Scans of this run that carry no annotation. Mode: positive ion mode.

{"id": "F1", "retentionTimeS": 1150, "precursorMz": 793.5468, "ions": {"200.1186": 45.8, "218.1093": 56.2, "318.2334": 52.1, "337.1219": 46.8, "339.8573": 62.5, "349.8590": 43.7, "374.2300": 46.8, "375.2819": 45.8, "383.2552": 55.2, "455.3053": 47.9, "548.8856": 46.8, "577.4792": 46.8, "708.4387": 46.8, "754.0099": 54.1, "756.4057": 50.0, "764.5621": 50.0, "772.5858": 50.0, "790.4127": 58.3, "790.9016": 45.8, "791.5994": 63.5, "791.7168": 100.0, "791.8851": 51.0}}

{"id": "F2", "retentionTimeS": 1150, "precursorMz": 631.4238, "ions": {"125.1291": 70.6, "149.1321": 72.1, "172.1156": 72.1, "173.0775": 75.0, "212.0177": 69.1, "214.1241": 70.6, "218.1034": 69.1, "223.0697": 69.1, "246.0723": 80.9, "270.9793": 69.1, "273.2053": 63.3, "299.9377": 66.2, "301.0556": 66.2, "355.2443": 66.2, "373.0950": 63.3, "494.4381": 69.1, "499.3052": 70.6, "547.4083": 77.9, "614.0523": 70.6, "629.0728": 69.1, "629.4620": 100.0, "629.6089": 89.7}}

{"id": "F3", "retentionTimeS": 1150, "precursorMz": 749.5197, "ions": {"143.0697": 60.7, "158.9605": 90.5, "167.1025": 57.1, "181.1941": 58.3, "193.0887": 55.9, "215.1476": 55.9, "217.1110": 100.0, "231.1592": 57.1, "232.9451": 54.7, "293.1786": 57.1, "320.2605": 71.4, "321.1445": 55.9, "321.1730": 57.1, "321.2444": 57.1, "423.2272": 54.7, "455.0003": 55.9, "571.7062": 61.9, "588.9770": 54.7, "603.4401": 55.9, "606.3871": 59.5, "746.4919": 73.8, "747.5201": 77.4}}

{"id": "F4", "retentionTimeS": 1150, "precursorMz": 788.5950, "ions": {"95.0905": 56.1, "135.1082": 43.0, "189.1704": 43.9, "218.0975": 41.1, "219.1953": 42.1, "222.1165": 86.9, "234.1100": 41.1, "310.8593": 55.1, "336.9501": 43.0, "359.1943": 56.1, "416.7584": 49.5, "455.3148": 50.5, "467.9039": 41.1, "478.3288": 46.7, "510.9312": 43.9, "517.4621": 46.7, "699.5453": 67.3, "725.8895": 43.9, "786.1724": 44.8, "786.6166": 75.7, "786.7356": 69.1, "788.6064": 100.0}}

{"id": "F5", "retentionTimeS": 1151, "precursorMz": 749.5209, "ions": {"111.0798": 65.2, "173.1200": 76.9, "187.0549": 60.9, "243.1743": 59.4, "250.1388": 59.4, "271.0157": 69.6, "273.0543": 72.5, "286.8270": 81.2, "316.1317": 59.4, "320.2502": 58.0, "367.0038": 66.7, "423.2380": 100.0, "470.8496": 76.9, "501.2868": 68.1, "542.3493": 63.8, "604.8986": 79.7, "613.5401": 71.0, "659.3677": 71.0, "708.5559": 60.9, "712.6360": 63.8, "719.2452": 65.2, "734.7655": 73.9}}

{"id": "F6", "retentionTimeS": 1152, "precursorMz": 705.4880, "ions": {"157.1041": 67.2, "167.9941": 65.7, "175.1266": 67.2, "187.1475": 65.7, "207.1196": 60.0, "288.1938": 58.6, "340.3679": 74.3, "349.2528": 57.1, "379.2992": 74.3, "389.2995": 60.0, "455.3096": 64.3, "591.5018": 67.2, "598.9070": 88.6, "615.5038": 64.3, "621.4041": 97.2, "633.4241": 65.7, "669.4953": 58.6, "684.8679": 61.5, "701.4268": 64.3, "701.5546": 100.0, "702.4322": 60.0, "703.4870": 60.0}}

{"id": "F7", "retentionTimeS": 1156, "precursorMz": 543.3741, "ions": {"109.0623": 96.0, "300.2717": 90.0, "317.2005": 100.0, "346.1603": 100.0, "379.2750": 83.9, "379.3564": 86.0, "394.2190": 87.9, "442.2932": 83.9, "499.3445": 74.0, "500.3857": 79.9, "515.3807": 76.0, "533.6732": 78.0, "539.5056": 83.9, "540.2595": 74.0, "540.3571": 76.0, "540.4290": 83.9, "540.5695": 74.0, "540.8354": 86.0, "541.1311": 78.0, "541.3634": 76.0, "541.4241": 78.0, "541.8428": 82.0}}

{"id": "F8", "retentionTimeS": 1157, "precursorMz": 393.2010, "ions": {"134.0966": 46.3, "210.9956": 42.7, "267.1266": 51.2, "285.0560": 58.5, "305.2277": 52.4, "323.1626": 58.5, "327.0781": 69.5, "370.2780": 53.6, "390.2925": 64.6, "391.1702": 42.7, "391.2142": 100.0, "391.2424": 48.8}}

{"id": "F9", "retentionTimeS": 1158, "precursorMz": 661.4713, "ions": {"139.1121": 21.6, "153.1277": 23.4, "175.1343": 22.1, "201.0374": 37.0, "217.1081": 20.3, "221.1830": 23.0, "241.1267": 23.0, "264.1845": 27.9, "285.2513": 24.3, "299.9205": 23.0, "303.1833": 26.1, "327.1792": 24.8, "330.1742": 20.7, "380.1948": 20.7, "470.5554": 23.0, "523.4697": 100.0, "525.4560": 21.6, "539.3168": 26.6, "591.4995": 32.0, "592.4993": 80.2, "641.5121": 26.6, "659.5282": 29.3}}

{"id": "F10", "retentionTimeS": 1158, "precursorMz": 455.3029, "ions": {"149.1296": 71.2, "173.0731": 35.0, "217.1022": 63.7, "267.0813": 51.2, "319.8012": 67.5, "329.1695": 47.5, "330.1706": 55.0, "339.0872": 61.2, "348.0891": 47.5, "358.1802": 87.5, "384.7803": 58.7, "397.2684": 51.2, "413.2550": 43.7, "438.4387": 48.7, "441.2564": 48.7, "447.6681": 71.2, "452.3802": 51.2, "452.4776": 47.5, "452.7868": 62.5, "453.2734": 100.0, "453.4096": 88.7, "453.6851": 48.7}}

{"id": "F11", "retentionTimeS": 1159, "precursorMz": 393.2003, "ions": {"75.9708": 82.8, "255.7509": 75.9, "317.2683": 89.7, "319.1359": 63.8, "323.1200": 77.6, "324.3985": 60.4, "331.1659": 67.2, "347.1021": 74.1, "351.2938": 100.0, "390.1989": 77.6, "390.2933": 63.8, "390.3499": 79.3, "391.1962": 84.5, "391.3293": 51.8}}

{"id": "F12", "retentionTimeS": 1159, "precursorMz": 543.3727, "ions": {"123.9164": 70.9, "173.0727": 87.3, "174.0639": 76.4, "175.0790": 70.9, "232.9754": 65.5, "252.9955": 69.1, "257.1055": 85.5, "267.1432": 80.0, "272.2258": 72.7, "348.3157": 76.4, "350.3469": 70.9, "371.1675": 69.1, "383.1968": 83.6, "385.2177": 89.1, "456.3046": 69.1, "466.4240": 74.5, "488.3669": 67.3, "496.2189": 100.0, "497.3705": 80.0, "540.3898": 78.2, "541.3517": 80.0, "541.4307": 85.5}}

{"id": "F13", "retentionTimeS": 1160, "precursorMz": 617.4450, "ions": {"146.0007": 73.3, "181.8884": 58.7, "188.0957": 62.7, "211.0880": 58.7, "217.1002": 66.6, "265.0971": 58.7, "277.1637": 61.3, "281.2645": 60.0, "293.9488": 62.7, "357.2348": 57.3, "402.3061": 62.7, "441.7241": 69.3, "443.9482": 60.0, "445.3710": 60.0, "530.1889": 56.0, "537.3210": 57.3, "574.6931": 56.0, "614.2640": 57.3, "614.3699": 57.3, "615.4050": 64.0, "615.4888": 93.3, "615.5524": 100.0}}

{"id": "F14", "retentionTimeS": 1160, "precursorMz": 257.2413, "ions": {"97.1019": 72.4, "101.0642": 71.0, "102.0652": 66.7, "117.0867": 84.1, "121.0981": 71.0, "135.1172": 62.3, "137.1352": 72.4, "144.1404": 60.9, "153.8747": 60.9, "159.1209": 62.3, "163.1431": 73.9, "167.0842": 68.1, "170.0898": 100.0, "198.9952": 81.2, "200.2056": 68.1, "201.1812": 72.4, "213.1317": 89.8, "224.7521": 65.2, "239.1425": 94.2, "244.9024": 71.0, "248.0961": 88.4, "255.1906": 65.2}}

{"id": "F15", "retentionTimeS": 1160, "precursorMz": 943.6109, "ions": {"107.9737": 86.8, "175.1393": 91.2, "183.1469": 63.2, "195.1072": 91.2, "261.9952": 76.5, "319.1496": 72.1, "356.3250": 70.6, "421.2230": 63.2, "455.3033": 79.4, "469.2819": 67.6, "472.3223": 73.5, "481.3652": 69.1, "483.3122": 75.0, "515.3400": 77.9, "596.4092": 69.1, "646.3519": 66.1, "696.8672": 66.1, "755.6985": 76.5, "773.4584": 79.4, "940.6351": 63.2, "941.7935": 83.8, "941.8405": 100.0}}

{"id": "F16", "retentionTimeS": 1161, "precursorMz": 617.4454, "ions": {"155.0644": 52.7, "174.0845": 44.1, "189.1644": 58.0, "197.8579": 55.9, "247.8295": 53.7, "309.3653": 50.5, "343.9969": 45.2, "383.2504": 48.4, "434.5080": 45.2, "475.7713": 45.2, "505.7647": 46.2, "529.4462": 45.2, "537.4958": 76.4, "562.3773": 50.5, "569.7552": 54.8, "583.4913": 54.8, "613.3112": 46.2, "614.4959": 49.5, "615.4128": 100.0, "615.4504": 48.4, "615.4980": 84.9, "615.5563": 79.6}}

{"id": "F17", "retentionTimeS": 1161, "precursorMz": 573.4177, "ions": {"125.0576": 44.1, "127.8689": 47.3, "162.0921": 47.3, "258.9625": 45.2, "285.0287": 50.5, "303.1444": 45.2, "323.1836": 50.5, "340.1317": 48.4, "399.1580": 54.8, "421.2329": 48.4, "447.3807": 47.3, "456.9713": 59.1, "489.2854": 54.8, "492.6770": 47.3, "525.6883": 54.8, "541.3559": 52.7, "570.3246": 45.2, "570.8865": 51.6, "571.2812": 47.3, "571.3685": 100.0, "571.4229": 98.9, "571.5071": 49.5}}

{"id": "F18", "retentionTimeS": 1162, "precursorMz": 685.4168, "ions": {"134.0895": 10.5, "153.1224": 10.9, "175.1286": 12.2, "207.0988": 10.0, "208.1083": 10.5, "266.1414": 12.4, "269.1143": 12.4, "283.2706": 10.5, "359.0266": 12.2, "401.2126": 9.8, "405.2152": 14.5, "423.1938": 10.5, "443.2435": 11.1, "517.2661": 10.9, "549.4854": 12.8, "599.8795": 9.8, "627.5446": 10.3, "635.2015": 10.5, "656.9398": 10.3, "670.5233": 9.8, "681.6294": 10.9, "685.4260": 100.0}}

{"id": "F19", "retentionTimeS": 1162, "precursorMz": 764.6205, "ions": {"129.9797": 21.8, "164.0084": 22.3, "195.0069": 23.3, "197.8971": 21.8, "198.9709": 24.7, "236.1479": 71.3, "266.2454": 23.3, "283.2673": 24.3, "302.2164": 22.8, "315.1545": 24.3, "323.2945": 22.8, "455.3177": 30.2, "467.2872": 21.8, "482.3626": 34.6, "482.3921": 29.7, "500.3902": 100.0, "501.3918": 30.7, "503.4487": 26.7, "550.4754": 26.2, "695.3384": 23.3, "703.4077": 27.2, "761.5654": 22.8}}

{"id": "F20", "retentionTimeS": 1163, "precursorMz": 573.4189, "ions": {"93.0711": 74.7, "108.9232": 66.7, "132.9376": 53.3, "140.0598": 64.0, "217.0465": 60.0, "217.1052": 56.0, "228.1400": 65.3, "253.1254": 57.3, "323.1773": 62.7, "426.2715": 66.7, "430.4857": 60.0, "455.1277": 61.3, "487.1450": 54.6, "491.7774": 66.7, "531.5886": 62.7, "535.2570": 64.0, "535.2990": 64.0, "547.4037": 54.6, "570.8490": 57.3, "571.3577": 70.7, "571.4193": 66.7, "571.4510": 100.0}}

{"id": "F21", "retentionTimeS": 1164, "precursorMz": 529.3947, "ions": {"98.9924": 87.5, "166.9652": 73.5, "199.1348": 67.2, "230.9843": 75.0, "257.0999": 60.9, "283.2621": 62.5, "289.2563": 76.6, "302.9173": 64.1, "328.0916": 64.1, "334.7952": 57.8, "381.1822": 68.7, "400.2584": 62.5, "405.1833": 71.9, "411.9623": 65.6, "415.8538": 64.1, "436.4541": 100.0, "441.7803": 71.9, "469.7324": 57.8, "483.1611": 57.8, "508.0483": 81.2, "527.0427": 76.6, "527.3015": 79.7}}

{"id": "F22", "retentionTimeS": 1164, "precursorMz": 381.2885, "ions": {"107.0599": 71.9, "156.0533": 89.5, "185.8783": 61.4, "247.1700": 61.4, "282.9707": 71.9, "291.1890": 77.2, "309.1429": 61.4, "330.8698": 64.9, "335.1704": 68.4, "338.3554": 80.7, "339.7518": 73.7, "349.3240": 100.0, "359.1462": 86.0, "379.0866": 78.9, "379.2007": 49.1, "379.2726": 73.7}}

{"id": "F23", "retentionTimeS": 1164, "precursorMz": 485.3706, "ions": {"155.1421": 62.1, "182.9780": 52.8, "194.9218": 48.2, "214.9621": 60.9, "237.0005": 54.0, "257.2339": 58.6, "272.7259": 75.8, "273.0679": 43.7, "311.2743": 75.8, "329.1632": 54.0, "413.2682": 55.2, "419.2621": 43.7, "425.3033": 43.7, "442.3012": 100.0, "446.0494": 48.2, "448.3560": 44.8, "468.7924": 43.7, "470.2502": 50.6, "473.7615": 48.2, "475.7043": 64.3, "482.2744": 42.5, "483.2956": 46.0}}

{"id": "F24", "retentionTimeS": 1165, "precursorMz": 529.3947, "ions": {"107.9636": 52.6, "150.1255": 59.0, "169.9500": 65.4, "174.1585": 92.3, "185.1134": 59.0, "269.2097": 55.1, "291.2029": 56.4, "311.2560": 60.2, "326.9417": 55.1, "353.2253": 56.4, "421.2279": 53.9, "436.4282": 61.6, "449.1646": 57.7, "463.0087": 70.5, "471.3504": 64.1, "474.2934": 60.2, "483.5538": 73.0, "512.4397": 100.0, "520.2233": 53.9, "527.1904": 55.1, "527.4109": 91.0, "527.6129": 62.8}}

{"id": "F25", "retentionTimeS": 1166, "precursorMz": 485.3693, "ions": {"157.0017": 51.0, "173.0727": 42.9, "184.8833": 66.3, "197.9957": 45.9, "200.1018": 38.8, "214.1270": 38.8, "258.2623": 50.0, "337.0342": 37.8, "352.8438": 51.0, "355.1507": 39.8, "363.0031": 39.8, "400.2415": 42.9, "405.8714": 52.1, "415.9625": 38.8, "442.3066": 40.8, "443.3076": 40.8, "464.4017": 43.9, "473.5741": 40.8, "482.2591": 39.8, "483.2650": 43.9, "483.2984": 73.5, "483.3447": 100.0}}

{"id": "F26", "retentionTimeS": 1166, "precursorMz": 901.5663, "ions": {"184.8969": 9.0, "211.0017": 7.5, "243.9476": 7.0, "250.9041": 8.6, "299.9482": 7.5, "332.0722": 6.7, "346.0869": 6.9, "399.2029": 6.9, "427.2872": 7.5, "441.2899": 10.3, "442.3123": 9.4, "455.3006": 10.3, "455.3657": 6.9, "462.4307": 7.8, "469.2924": 13.7, "495.0714": 7.2, "603.3572": 7.3, "645.3500": 19.0, "659.3390": 9.5, "660.3646": 7.2, "866.4371": 8.1, "901.5797": 100.0}}

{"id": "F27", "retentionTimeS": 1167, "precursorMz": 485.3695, "ions": {"161.9935": 61.1, "173.0803": 66.6, "185.1375": 61.1, "217.0960": 55.5, "239.0877": 72.2, "264.9287": 57.0, "265.9762": 57.0, "279.1622": 72.2, "289.0317": 57.0, "335.7848": 72.2, "338.2369": 59.7, "353.7373": 59.7, "402.2303": 51.4, "423.1452": 86.1, "441.2949": 93.0, "468.3295": 87.5, "481.4500": 51.4, "482.2801": 58.3, "483.2982": 100.0, "483.3297": 55.5, "483.3743": 51.4, "483.5135": 54.1}}

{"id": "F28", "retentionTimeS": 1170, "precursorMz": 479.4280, "ions": {"103.0529": 17.6, "125.1112": 20.0, "161.1283": 18.4, "171.0257": 20.0, "216.1850": 18.8, "226.1359": 18.8, "243.1490": 17.6, "305.1651": 20.0, "321.3286": 40.0, "322.3314": 28.0, "336.0917": 20.0, "374.2797": 18.4, "401.2849": 20.8, "409.3754": 18.0, "414.7571": 18.4, "421.3579": 36.0, "441.2887": 44.4, "447.3898": 19.6, "461.4270": 100.0, "462.4325": 27.6, "477.3169": 27.2, "477.4012": 18.8}}

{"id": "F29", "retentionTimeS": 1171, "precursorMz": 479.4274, "ions": {"111.0648": 15.4, "121.0987": 15.4, "125.1070": 15.1, "125.1401": 17.3, "135.1196": 18.9, "173.0743": 17.9, "225.1414": 31.4, "321.3237": 25.0, "322.2722": 14.7, "355.2702": 15.1, "390.4619": 17.0, "423.3745": 16.0, "441.3037": 24.7, "461.4258": 100.0, "462.0150": 16.4, "462.4295": 57.1, "463.4223": 17.3, "476.8015": 20.2, "477.2841": 18.9, "477.3581": 17.0, "477.4248": 17.6, "477.4590": 30.1}}

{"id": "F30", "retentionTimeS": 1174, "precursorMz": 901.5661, "ions": {"107.9614": 12.8, "127.0399": 12.8, "128.0447": 13.1, "299.2618": 24.1, "337.1215": 13.9, "347.0906": 18.3, "441.2912": 25.4, "455.3167": 16.8, "461.4296": 13.4, "484.4070": 16.2, "592.4691": 13.4, "631.3428": 13.6, "645.3419": 100.0, "645.4569": 12.8, "646.3434": 45.6, "659.3575": 75.4, "660.3661": 41.9, "700.7612": 13.9, "760.3130": 15.2, "887.8635": 15.4, "889.4240": 13.4, "898.7646": 22.0}}

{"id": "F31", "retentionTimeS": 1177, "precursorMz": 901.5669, "ions": {"138.1371": 15.8, "145.0476": 18.7, "329.1674": 29.4, "329.2406": 17.1, "341.2786": 17.4, "352.2007": 17.1, "446.2203": 16.8, "455.2831": 17.7, "471.2462": 17.1, "481.3663": 21.5, "483.3817": 18.3, "534.3865": 16.1, "645.3481": 100.0, "645.6594": 16.8, "646.3425": 49.0, "659.3572": 65.2, "660.3618": 23.4, "871.9698": 16.1, "893.4890": 17.4, "897.5901": 29.1, "899.5771": 20.2, "899.6912": 22.8}}

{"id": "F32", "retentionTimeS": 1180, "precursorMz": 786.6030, "ions": {"122.0943": 61.0, "124.0957": 22.9, "184.0827": 26.1, "216.0268": 29.3, "237.1067": 21.1, "291.2319": 28.0, "344.9022": 22.0, "354.2427": 22.9, "395.3040": 27.5, "414.3272": 21.6, "602.2905": 21.1, "603.5807": 21.1, "655.4311": 25.2, "683.5575": 28.0, "699.5485": 100.0, "700.5490": 58.3, "701.5641": 28.0, "746.4525": 21.1, "783.1721": 28.4, "783.7437": 23.4, "784.5464": 22.9, "784.6154": 23.9}}

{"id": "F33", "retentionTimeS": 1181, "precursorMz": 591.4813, "ions": {"137.1187": 10.0, "146.1160": 8.7, "163.0768": 9.7, "165.0858": 10.2, "173.0736": 8.9, "231.1283": 8.7, "251.1682": 9.1, "264.1384": 8.7, "291.1602": 12.1, "314.9001": 9.3, "349.2142": 9.1, "378.7319": 12.1, "406.4641": 10.4, "439.3131": 10.2, "517.4108": 10.0, "551.6947": 9.1, "588.4022": 16.7, "588.5089": 9.5, "589.2521": 11.2, "589.4062": 40.3, "589.4811": 8.9, "591.4886": 100.0}}

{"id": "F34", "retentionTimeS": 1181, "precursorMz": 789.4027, "ions": {"93.0017": 21.8, "124.0862": 24.1, "128.1458": 18.8, "152.1388": 19.6, "160.1341": 18.4, "258.1527": 18.8, "275.1721": 19.6, "329.2388": 20.7, "405.2171": 20.3, "407.1948": 18.0, "495.2957": 19.6, "605.2994": 22.2, "664.4141": 17.7, "684.1882": 16.9, "686.4355": 23.7, "699.5559": 57.2, "700.5710": 24.8, "786.0755": 24.1, "786.4344": 20.3, "786.6354": 39.5, "787.4600": 100.0, "787.6321": 44.8}}

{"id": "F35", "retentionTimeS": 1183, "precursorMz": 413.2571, "ions": {"170.9972": 37.6, "171.0987": 38.5, "173.0816": 45.0, "196.1709": 34.9, "261.7636": 35.8, "264.0227": 38.5, "276.9355": 34.9, "283.7874": 39.5, "301.1454": 67.0, "310.2138": 43.1, "329.2354": 40.4, "345.3243": 35.8, "349.1817": 41.3, "355.1617": 41.3, "374.1683": 32.1, "394.3419": 41.3, "399.2384": 36.7, "411.2607": 38.5, "411.2952": 40.4, "411.3268": 63.3, "411.3374": 100.0}}

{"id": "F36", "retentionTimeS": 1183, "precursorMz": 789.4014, "ions": {"122.1062": 11.4, "129.9904": 14.3, "155.1144": 16.3, "233.1212": 10.7, "237.1101": 14.6, "329.2124": 10.7, "353.8089": 11.2, "366.2563": 10.2, "392.2105": 11.6, "397.2484": 14.1, "401.2294": 11.6, "597.5480": 12.1, "654.5153": 13.3, "708.4371": 13.1, "713.5742": 10.9, "785.4479": 18.0, "786.4440": 12.1, "786.5002": 16.3, "786.5855": 16.3, "787.0082": 10.9, "787.4583": 100.0, "787.6002": 18.9}}

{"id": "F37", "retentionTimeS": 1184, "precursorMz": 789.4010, "ions": {"119.1293": 19.7, "123.0894": 21.8, "127.0874": 20.6, "130.1574": 18.9, "184.0753": 22.7, "249.9219": 29.0, "300.9700": 22.7, "346.9767": 16.8, "369.2879": 21.8, "396.2424": 18.1, "405.2374": 27.3, "466.7905": 23.5, "491.3636": 18.1, "506.3537": 19.7, "603.5832": 21.0, "699.5995": 18.1, "723.6031": 18.5, "764.8610": 17.6, "786.4370": 42.0, "786.6014": 22.3, "787.4684": 100.0, "787.5948": 23.1}}

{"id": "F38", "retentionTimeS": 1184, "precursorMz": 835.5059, "ions": {"171.1464": 19.3, "173.0754": 100.0, "174.0800": 10.9, "175.0820": 9.2, "175.1215": 14.2, "179.1347": 10.1, "226.9579": 16.4, "240.9635": 8.6, "265.0852": 11.1, "265.9609": 8.0, "356.0934": 8.2, "371.2297": 9.7, "408.0046": 9.4, "411.0577": 8.8, "413.2620": 20.7, "446.3604": 8.8, "465.2479": 9.6, "469.3302": 9.9, "530.2505": 8.0, "685.4352": 8.0, "702.9677": 8.4, "813.5352": 13.5}}

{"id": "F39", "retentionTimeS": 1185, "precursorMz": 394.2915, "ions": {"61.9934": 34.3, "69.9156": 42.8, "123.0784": 52.4, "149.0240": 100.0, "150.0307": 56.2, "158.8956": 39.0, "168.0352": 40.9, "226.9445": 46.7, "227.0235": 42.8, "243.9418": 58.1, "255.1694": 45.7, "259.1015": 34.3, "274.2597": 51.4, "289.8794": 40.9, "304.9402": 55.2, "327.0827": 42.8, "329.2425": 45.7, "338.0734": 33.3, "371.8704": 52.4, "379.3103": 34.3}}

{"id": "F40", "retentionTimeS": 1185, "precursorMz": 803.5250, "ions": {"63.0619": 10.2, "107.9634": 10.6, "136.1093": 10.2, "138.1043": 9.4, "140.0643": 8.8, "146.1187": 13.7, "189.0278": 11.7, "282.8625": 14.6, "301.1410": 9.2, "303.2141": 8.8, "317.9277": 11.0, "393.2950": 9.8, "413.2649": 100.0, "414.2689": 16.9, "415.2779": 14.8, "419.3257": 9.8, "447.9034": 8.8, "719.4518": 9.4, "754.7306": 9.2, "765.3649": 9.2, "783.7109": 9.8, "801.5978": 9.4}}

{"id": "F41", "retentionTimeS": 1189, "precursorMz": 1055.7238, "ions": {"135.0085": 5.6, "238.2605": 4.9, "265.9620": 7.9, "294.9461": 8.1, "350.1042": 5.1, "366.2101": 4.7, "393.2039": 4.6, "393.2985": 93.1, "394.2976": 22.3, "395.3073": 5.9, "397.7360": 6.4, "465.2247": 4.9, "467.1026": 4.6, "673.6044": 5.2, "682.8569": 5.4, "685.4341": 100.0, "686.4322": 40.6, "686.5132": 5.3, "687.4559": 10.5, "752.6429": 5.6, "923.8162": 6.5, "965.4736": 4.8}}

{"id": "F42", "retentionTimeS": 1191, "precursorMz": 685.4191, "ions": {"107.9699": 41.4, "175.9520": 47.4, "226.9183": 52.6, "226.9533": 69.8, "265.9588": 46.5, "287.9203": 38.8, "329.3000": 38.8, "357.1530": 41.4, "360.8564": 41.4, "390.4746": 39.7, "393.2975": 55.2, "467.3836": 38.8, "524.4802": 39.7, "548.0192": 40.5, "549.4868": 100.0, "551.8700": 42.2, "569.6338": 42.2, "615.5287": 46.5, "617.4462": 43.1, "641.8125": 39.7, "668.1313": 41.4, "681.5903": 39.7}}

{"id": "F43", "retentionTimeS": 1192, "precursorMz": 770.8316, "ions": {"158.9605": 71.5, "167.1182": 27.9, "185.1190": 25.0, "199.1374": 30.8, "226.9510": 100.0, "362.9288": 54.6, "391.2064": 32.0, "401.2105": 26.2, "405.2308": 39.5, "408.7926": 26.2, "430.9080": 68.6, "465.2217": 26.7, "498.9031": 40.1, "500.9087": 26.7, "502.4418": 36.0, "566.9021": 52.3, "589.3221": 58.2, "622.2628": 26.7, "634.8808": 39.5, "637.8603": 27.9, "716.4244": 29.1, "751.4682": 26.7}}

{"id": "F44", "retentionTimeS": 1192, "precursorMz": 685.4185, "ions": {"158.9669": 61.4, "164.0064": 72.0, "173.0754": 35.6, "226.9480": 62.1, "330.2431": 34.1, "362.9225": 50.0, "414.7578": 47.7, "466.0718": 38.6, "469.9083": 38.6, "469.9401": 34.1, "471.5709": 34.1, "481.8746": 36.4, "498.9141": 56.8, "532.8791": 54.6, "545.4591": 38.6, "549.4872": 100.0, "570.8597": 37.1, "610.3295": 35.6, "634.0902": 35.6, "668.1863": 38.6, "682.1096": 37.9, "683.5421": 47.7}}

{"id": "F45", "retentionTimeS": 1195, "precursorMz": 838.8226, "ions": {"123.1621": 6.0, "147.9337": 8.9, "158.9645": 22.7, "173.0795": 38.7, "175.1197": 6.3, "226.9497": 100.0, "227.9567": 16.9, "265.9615": 6.3, "310.1368": 6.5, "362.2942": 6.0, "362.9235": 9.6, "363.9251": 7.4, "413.1863": 6.6, "430.9119": 17.3, "431.9251": 6.7, "506.8857": 6.3, "566.8846": 25.3, "568.8890": 6.0, "592.4891": 6.2, "634.9724": 6.3, "702.8668": 18.1, "770.8683": 10.3}}

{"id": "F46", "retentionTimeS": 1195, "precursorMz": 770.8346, "ions": {"110.0625": 10.2, "143.0718": 10.0, "158.9661": 28.1, "167.1060": 14.9, "185.1163": 19.5, "189.0828": 10.4, "226.9503": 100.0, "227.9590": 11.6, "336.9172": 12.5, "362.9257": 22.9, "430.9171": 37.4, "498.9051": 43.2, "536.7914": 9.6, "545.8820": 10.2, "566.8889": 20.7, "567.8816": 14.1, "575.3217": 12.6, "576.3271": 12.2, "634.8927": 26.7, "702.8555": 10.6, "703.4728": 14.7, "768.5031": 9.2}}

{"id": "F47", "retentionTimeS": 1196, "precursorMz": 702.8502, "ions": {"96.9471": 7.6, "158.9630": 71.7, "190.8932": 7.6, "226.9515": 100.0, "227.9498": 13.9, "244.1586": 8.3, "294.9570": 8.5, "300.9689": 7.8, "346.0455": 9.7, "362.9329": 24.1, "389.3025": 7.6, "406.2200": 8.7, "430.9118": 87.8, "431.9482": 8.0, "432.9117": 8.7, "465.1947": 8.3, "498.8995": 26.6, "499.9229": 9.5, "566.8828": 30.4, "635.5283": 8.3, "700.4579": 8.5, "702.8435": 12.8}}

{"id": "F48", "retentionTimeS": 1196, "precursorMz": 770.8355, "ions": {"158.9611": 35.3, "164.0061": 9.5, "185.1174": 13.9, "186.1219": 9.5, "199.1368": 9.9, "226.9515": 100.0, "241.8502": 10.2, "261.8148": 9.9, "296.8669": 9.7, "362.9205": 23.3, "370.8181": 10.6, "382.3006": 9.7, "405.2155": 21.1, "430.9148": 26.4, "498.9004": 56.2, "566.8854": 36.4, "590.3263": 20.3, "626.5883": 11.6, "634.8787": 13.3, "702.8699": 18.4, "768.4944": 26.0, "768.6888": 10.8}}

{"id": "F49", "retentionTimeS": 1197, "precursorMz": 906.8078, "ions": {"92.9481": 8.6, "158.9633": 34.1, "163.9933": 9.9, "226.9498": 100.0, "230.0465": 9.3, "243.9408": 13.1, "249.1600": 8.6, "265.9566": 15.4, "294.9426": 23.7, "362.9232": 25.0, "430.9128": 32.7, "431.9109": 11.5, "470.8353": 10.2, "498.9057": 11.8, "566.8827": 12.4, "634.8759": 29.4, "702.8698": 28.7, "770.8484": 12.6, "838.8253": 10.2, "838.8664": 15.8, "843.2627": 8.8, "898.5344": 8.8}}

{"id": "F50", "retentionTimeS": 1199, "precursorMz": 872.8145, "ions": {"126.1149": 11.3, "217.1032": 13.7, "226.9497": 100.0, "228.9489": 11.1, "315.3279": 10.2, "335.9454": 10.2, "362.8810": 10.9, "362.9225": 29.1, "364.9503": 14.4, "428.2906": 10.2, "430.9133": 27.3, "431.9134": 12.0, "465.2159": 12.9, "498.9101": 17.7, "566.8850": 14.2, "566.9512": 11.5, "567.8899": 15.5, "634.8646": 16.4, "702.8707": 20.2, "809.8969": 11.3, "831.3840": 10.4, "838.8324": 10.6}}

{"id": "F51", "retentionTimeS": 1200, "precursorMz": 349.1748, "ions": {"137.0445": 87.0, "211.0217": 100.0, "297.7149": 95.7, "308.2676": 78.3, "313.7963": 89.2, "347.1387": 78.3}}

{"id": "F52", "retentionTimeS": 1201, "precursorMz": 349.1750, "ions": {"130.8892": 84.3, "154.1367": 68.6, "192.1715": 98.0, "216.9262": 92.1, "275.0110": 100.0, "289.1384": 84.3, "294.3383": 78.4, "311.1259": 76.4, "334.6849": 82.3, "347.2428": 98.0}}

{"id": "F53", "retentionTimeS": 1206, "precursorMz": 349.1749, "ions": {"145.8615": 79.5, "153.8650": 88.6, "214.7739": 95.4, "263.8900": 95.4, "281.2481": 88.6, "292.8513": 100.0, "299.9031": 95.4}}

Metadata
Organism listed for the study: Microbial and fungal isolates from lichen
MS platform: maXis
Study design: Microbial isolates (bacteria, fungi, cyanobacteria) were cultured from a Peltigera hymenina lichen on different agar media and extracted for LC-MS/MS. The data were co-networked with lichen scrape spectra to assign molecules to producer microbes.
This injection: material: agar culture extract
Data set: Lichen isolates
MassIVE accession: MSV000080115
